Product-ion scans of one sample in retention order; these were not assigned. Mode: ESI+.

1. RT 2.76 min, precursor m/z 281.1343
strong (>30%): 281.134
medium (5-30%): 165.093
weak (<5%): 95.057 139.027 139.043 155.113 161.036 165.121 167.070 171.140 191.105 221.117 245.116 265.254

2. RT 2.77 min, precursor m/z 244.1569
strong (>30%): 207.102 209.153 227.162
medium (5-30%): 119.060 141.094 147.077 165.042 173.132 179.106 189.086 201.121 207.143 208.105 225.111

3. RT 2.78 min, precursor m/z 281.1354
strong (>30%): 281.134
medium (5-30%): 99.047 101.068 115.079 123.044 139.020 149.080 183.075 183.095 217.162 225.084 265.133 267.052 279.107

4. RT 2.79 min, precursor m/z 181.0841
strong (>30%): 181.084
medium (5-30%): 95.042 105.036 108.081 140.079 147.072 154.066 154.093 162.093 165.060
weak (<5%): 137.097

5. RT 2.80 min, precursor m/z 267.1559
strong (>30%): 267.155
medium (5-30%): 249.112 265.142
weak (<5%): 99.046 141.091 167.105 173.098 209.121 215.109 221.118 231.134 248.248 249.154 251.131

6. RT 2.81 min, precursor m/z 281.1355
strong (>30%): 123.042 281.139
medium (5-30%): 81.033 99.048 109.070 141.054 181.147 182.080 207.069 229.126 235.008 247.248 265.140 279.106

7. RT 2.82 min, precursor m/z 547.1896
strong (>30%): 337.102
medium (5-30%): 233.076 234.079 307.138 338.106 365.142
weak (<5%): 305.133 339.115 545.198

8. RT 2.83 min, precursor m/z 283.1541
strong (>30%): 123.041 283.150
medium (5-30%): 123.079 183.102 207.094 225.111 247.139 265.142 266.138 281.129
weak (<5%): 101.059 167.069 167.123 237.005

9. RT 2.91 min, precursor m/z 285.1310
strong (>30%): 99.043 211.084 251.135 283.115 283.156 285.132
medium (5-30%): 105.072 126.144 157.126 196.170 210.122 210.192 222.145 267.137

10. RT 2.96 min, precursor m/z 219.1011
strong (>30%): 89.053 95.090 123.121 131.079 151.060 165.122 173.124 175.104 183.136 189.091 201.089 201.123 201.142 203.018

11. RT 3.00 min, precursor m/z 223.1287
strong (>30%): 223.129
medium (5-30%): 99.046 99.083 121.101 123.082 129.084 153.059 159.115 159.974 161.132 163.125 165.040 175.070 207.099

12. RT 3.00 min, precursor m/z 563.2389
strong (>30%): 227.059 251.133 263.079 267.163 285.134 301.129 307.151 319.104 321.126 337.100 338.113 365.138 561.196 563.231

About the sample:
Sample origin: Homo sapiens
Instrument: maXis
Study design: Skin swabs from human donor bodies decomposing outdoors at three facilities across seasons were profiled by untargeted LC-MS/MS. The study links metabolite changes during decomposition with microbial communities and aims to support postmortem interval prediction.
Method: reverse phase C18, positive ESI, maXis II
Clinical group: deceased
Material: skin swab
Treatment: decomposition of donor body outdoors
Extract: 80% methanol
Project: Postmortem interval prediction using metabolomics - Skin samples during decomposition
